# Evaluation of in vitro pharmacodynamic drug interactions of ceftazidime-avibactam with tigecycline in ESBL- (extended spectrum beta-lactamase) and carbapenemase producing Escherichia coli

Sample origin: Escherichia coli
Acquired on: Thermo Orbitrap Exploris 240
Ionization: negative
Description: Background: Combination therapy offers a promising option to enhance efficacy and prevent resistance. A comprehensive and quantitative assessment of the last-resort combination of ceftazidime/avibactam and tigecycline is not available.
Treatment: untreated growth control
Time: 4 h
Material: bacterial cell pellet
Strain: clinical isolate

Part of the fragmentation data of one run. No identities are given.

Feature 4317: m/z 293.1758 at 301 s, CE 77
221.1546/100, 220.1471/61, 236.1056/57, 192.1156/8, 71.0142/6, 196.1542/4, 275.9781/3, 193.1600/3, 198.0358/3

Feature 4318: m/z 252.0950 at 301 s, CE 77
170.0919/100, 153.0655/46, 72.0090/13, 159.2088/6, 59.0139/5

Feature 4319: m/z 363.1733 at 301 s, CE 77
170.0919/100, 153.0655/41, 72.0093/11, 156.0464/4, 117.9326/3, 156.0646/3

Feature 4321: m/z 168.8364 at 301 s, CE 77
152.0621/100, 72.0091/48, 168.8360/42, 108.0722/14, 96.0721/9

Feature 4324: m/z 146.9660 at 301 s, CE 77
61.9884/100, 45.9935/4, 71.0504/3

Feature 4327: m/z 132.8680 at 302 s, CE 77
132.8681/100, 53.6553/2, 120.4965/2, 44.2388/1

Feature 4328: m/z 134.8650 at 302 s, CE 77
134.8654/100, 51.7340/2, 79.2216/2, 55.8410/1

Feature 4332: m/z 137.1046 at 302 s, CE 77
137.1047/100, 90.0957/1, 46.0016/1

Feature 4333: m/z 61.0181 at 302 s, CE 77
61.0181/100

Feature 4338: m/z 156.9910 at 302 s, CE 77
59.0138/100, 55.3483/12, 59.5126/11, 112.9228/11, 46.1559/11, 46.5820/10, 126.5651/10, 45.3441/10, 44.5435/9, 40.4705/9

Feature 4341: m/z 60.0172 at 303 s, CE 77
60.0173/100

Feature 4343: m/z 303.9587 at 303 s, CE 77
170.0918/100, 267.9826/85, 72.0093/72, 153.0655/46

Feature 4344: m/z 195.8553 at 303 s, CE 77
61.9884/100, 60.8262/8, 192.6579/8, 44.7009/6

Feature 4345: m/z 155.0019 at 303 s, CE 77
73.7019/100, 128.9873/90

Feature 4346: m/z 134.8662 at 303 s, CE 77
134.8655/100, 48.5155/2, 52.1568/2, 43.6519/1, 63.8494/1

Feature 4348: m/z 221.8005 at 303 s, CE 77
123.9021/100, 61.9884/30, 221.8016/17, 169.1974/10, 125.9698/10, 53.0418/9, 52.9326/9

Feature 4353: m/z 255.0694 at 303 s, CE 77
61.9885/100, 153.0648/6

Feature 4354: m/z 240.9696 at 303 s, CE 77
59.0139/100, 226.0438/9, 129.0549/8, 92.1204/7

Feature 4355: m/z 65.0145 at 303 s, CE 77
65.0146/100, 55.2334/3

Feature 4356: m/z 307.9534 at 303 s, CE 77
170.0926/100, 72.0093/87, 153.0660/52, 271.9761/47, 174.9035/33, 83.9369/29

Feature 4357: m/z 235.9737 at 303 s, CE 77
59.0139/100, 176.9616/12, 115.8785/9

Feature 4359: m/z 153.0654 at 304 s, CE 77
153.0662/100, 109.0760/24, 106.1460/23, 79.9840/22

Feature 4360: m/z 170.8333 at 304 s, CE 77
170.8331/100, 154.0694/97, 73.0128/33

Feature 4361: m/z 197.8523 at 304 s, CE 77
61.9885/100, 60.1717/6, 74.1469/6, 140.8984/5, 90.9569/5

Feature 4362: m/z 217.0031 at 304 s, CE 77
59.0139/100, 174.9929/31, 64.5687/8, 103.7557/7, 214.4312/7, 74.7852/7, 96.7971/7, 126.2298/7, 86.0522/7, 78.4658/6

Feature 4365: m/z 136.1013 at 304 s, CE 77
136.1011/100, 92.6898/5, 45.3548/4

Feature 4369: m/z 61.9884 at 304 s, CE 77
61.9884/100, 45.9935/8

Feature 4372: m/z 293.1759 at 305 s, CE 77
221.1548/100, 236.1057/57, 220.1474/54, 192.1158/10, 71.0139/5, 193.0900/5, 63.0527/4, 68.9132/4, 88.0780/4

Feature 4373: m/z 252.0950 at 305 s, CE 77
170.0921/100, 153.0652/58, 72.0092/11, 104.8795/10, 50.9279/8, 211.1239/8

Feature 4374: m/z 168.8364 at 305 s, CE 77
152.0622/100, 168.8363/70, 72.0093/38, 41.0183/14, 103.0255/11

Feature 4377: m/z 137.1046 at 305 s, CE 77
137.1047/100, 90.0957/1

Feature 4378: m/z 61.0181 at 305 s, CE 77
61.0181/100

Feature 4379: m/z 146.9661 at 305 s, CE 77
61.9885/100, 45.9935/5, 71.0504/2

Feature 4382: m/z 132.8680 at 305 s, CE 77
132.8680/100, 116.5806/2, 75.0212/2, 41.2986/2, 40.8580/1, 100.1283/1

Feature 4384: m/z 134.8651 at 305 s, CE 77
134.8656/100, 70.0289/2

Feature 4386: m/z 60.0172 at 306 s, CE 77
60.0173/100

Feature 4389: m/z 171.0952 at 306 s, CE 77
154.0691/100, 171.0966/59, 73.0127/35, 154.0545/18, 70.8937/16

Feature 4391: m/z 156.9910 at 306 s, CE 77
59.0139/100, 107.1235/9

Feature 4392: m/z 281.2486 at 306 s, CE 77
281.2487/100, 100.4100/6

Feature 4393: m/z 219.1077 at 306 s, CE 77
137.1047/100, 59.0140/8, 116.8980/4, 111.1098/4

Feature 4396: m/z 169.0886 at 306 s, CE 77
152.0616/100, 169.0891/84, 72.0092/43, 119.8362/21

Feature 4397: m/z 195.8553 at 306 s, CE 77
61.9884/100, 143.1184/5, 171.3360/4, 50.0882/4, 151.7376/4

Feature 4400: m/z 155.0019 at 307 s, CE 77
62.4619/100, 88.0582/97, 76.0349/91, 148.7890/89

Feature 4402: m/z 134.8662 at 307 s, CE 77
134.8655/100, 62.9402/2, 130.9344/1

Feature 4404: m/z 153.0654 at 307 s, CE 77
153.0655/100, 44.0814/96

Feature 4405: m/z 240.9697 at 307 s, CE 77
59.0139/100, 118.9819/7, 120.8628/6

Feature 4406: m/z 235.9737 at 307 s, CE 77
59.0139/100, 57.9741/9, 214.9506/9, 195.9753/8, 51.0196/8

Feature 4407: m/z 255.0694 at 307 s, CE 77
61.9884/100

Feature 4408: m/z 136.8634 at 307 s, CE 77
136.8630/100, 90.0958/30

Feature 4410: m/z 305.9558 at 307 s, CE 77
170.0923/100, 72.0093/100, 153.0649/56, 269.9778/51, 107.1399/26

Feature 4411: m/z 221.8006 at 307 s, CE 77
123.9023/100, 61.9883/73, 221.8008/11, 139.1616/7, 55.9760/6, 219.9792/6

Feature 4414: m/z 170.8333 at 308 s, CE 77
170.8334/100, 154.0692/42, 73.0124/23, 157.8250/15, 61.0442/14

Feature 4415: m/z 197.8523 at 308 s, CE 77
61.9885/100, 197.8524/6, 157.0368/4, 75.1077/4, 45.9038/4

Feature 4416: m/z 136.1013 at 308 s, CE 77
136.1012/100, 50.2503/3, 64.5756/3, 109.3322/3, 77.6633/3

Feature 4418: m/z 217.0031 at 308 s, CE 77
59.0139/100, 174.9927/22, 217.0022/11, 141.9603/7

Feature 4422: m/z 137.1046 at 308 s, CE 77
137.1047/100, 90.0959/1, 46.0016/1

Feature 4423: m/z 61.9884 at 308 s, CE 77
61.9885/100, 45.9935/8

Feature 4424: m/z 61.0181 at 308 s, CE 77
61.0182/100

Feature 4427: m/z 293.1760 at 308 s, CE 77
221.1549/100, 236.1054/55, 220.1473/45, 192.1158/8, 71.0139/7, 58.0278/3, 73.0847/3

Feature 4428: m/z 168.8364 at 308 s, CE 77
168.8367/100, 152.0624/60, 72.0093/31

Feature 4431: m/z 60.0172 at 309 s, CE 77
60.0173/100

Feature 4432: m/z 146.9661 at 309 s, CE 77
61.9885/100, 45.9935/5

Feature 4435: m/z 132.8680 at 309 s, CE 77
132.8680/100, 65.3903/2, 89.9838/2, 103.2729/2, 85.3616/2, 100.8853/2, 58.2438/2

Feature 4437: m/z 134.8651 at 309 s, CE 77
134.8656/100, 86.8791/2

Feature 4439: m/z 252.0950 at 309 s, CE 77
170.0917/100, 153.0656/58, 70.8986/17, 197.0655/17

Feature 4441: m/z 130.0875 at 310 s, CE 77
130.0875/100, 84.0819/1

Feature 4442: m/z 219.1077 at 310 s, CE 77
137.1046/100, 59.0141/6, 66.9604/2, 191.8014/2, 99.8571/2, 140.8178/2, 179.8390/2

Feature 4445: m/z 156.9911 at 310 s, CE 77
59.0139/100, 112.9228/14, 69.0991/12

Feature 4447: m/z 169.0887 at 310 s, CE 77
152.0628/100, 169.0890/94, 72.0093/63, 163.9209/35

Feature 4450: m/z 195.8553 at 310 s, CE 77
61.9884/100, 53.0060/4, 149.5252/3, 101.1391/3, 69.6149/3, 63.8553/3, 92.4386/3, 44.4042/3, 52.6050/3

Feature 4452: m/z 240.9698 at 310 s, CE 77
59.0139/100, 160.1612/6, 91.0043/6

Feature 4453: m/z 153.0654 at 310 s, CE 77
109.0760/100, 79.9935/79, 40.0462/78, 90.0408/73

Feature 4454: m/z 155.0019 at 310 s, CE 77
87.7282/100

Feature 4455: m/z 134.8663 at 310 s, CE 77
134.8657/100, 93.2102/2, 114.2214/2
